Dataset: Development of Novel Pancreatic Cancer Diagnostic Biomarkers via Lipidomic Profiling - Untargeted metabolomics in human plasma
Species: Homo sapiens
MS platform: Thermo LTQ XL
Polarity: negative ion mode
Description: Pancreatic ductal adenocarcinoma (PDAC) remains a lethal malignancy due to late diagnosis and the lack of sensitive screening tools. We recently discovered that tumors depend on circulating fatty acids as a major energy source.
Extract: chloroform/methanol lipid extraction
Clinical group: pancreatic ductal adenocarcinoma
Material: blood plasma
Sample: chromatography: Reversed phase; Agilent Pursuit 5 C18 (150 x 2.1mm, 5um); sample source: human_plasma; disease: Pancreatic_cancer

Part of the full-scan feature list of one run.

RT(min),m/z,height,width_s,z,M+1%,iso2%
0.09,168.989,5.7e4,4,-,-,-
0.15,91.004,6.3e5,4,-,-,-
0.20,168.989,5.4e4,6,-,-,-
0.29,201.149,5.0e4,7,-,-,-
0.29,145.087,4.8e4,6,-,-,-
0.32,91.004,6.3e5,4,-,-,-
0.32,89.024,6.0e4,17,-,-,-
0.41,168.989,5.2e4,24,-,-,-
0.70,89.024,5.6e4,11,-,-,-
0.78,91.004,1.2e6,3,-,-,-
0.78,145.087,7.1e4,7,-,-,-
0.83,250.144,4.6e4,4,-,-,-
0.92,187.125,7.0e4,11,-,-,-
0.92,89.024,7.0e4,12,-,-,-
0.97,187.133,6.5e4,7,-,-,-
1.02,201.149,5.8e4,18,-,-,-
1.08,162.839,3.6e5,3,-,-,-
1.08,197.807,2.3e5,2,-,-,-
1.08,195.810,1.7e5,2,-,-,-
1.08,199.804,1.1e5,2,-,-,-
1.08,154.898,4.3e5,2,-,-,-
1.08,156.895,2.7e5,2,-,-,-
1.08,146.866,2.6e5,2,-,-,-
1.08,144.869,2.2e5,2,-,-,-
1.11,94.925,1.3e6,7,-,-,-
1.11,150.886,1.2e6,4,-,-,-
1.11,152.883,1.1e6,4,-,-,-
1.11,268.800,7.6e5,3,-,-,-
1.11,210.842,7.0e5,4,-,-,-
1.11,208.845,5.1e5,4,-,-,-
1.11,266.803,4.9e5,3,-,-,-
1.11,270.797,4.9e5,3,-,-,-
1.11,154.880,3.7e5,2,-,-,-
1.12,215.032,3.2e6,9,-,-,-
1.12,92.928,1.1e6,8,-,-,-
1.13,217.029,9.2e5,9,-,-,-
1.13,278.828,2.6e5,3,-,-,-
1.14,218.873,3.3e5,7,-,-,-
1.14,220.870,3.0e5,6,-,-,-
1.15,246.950,1.3e6,7,-,-,-
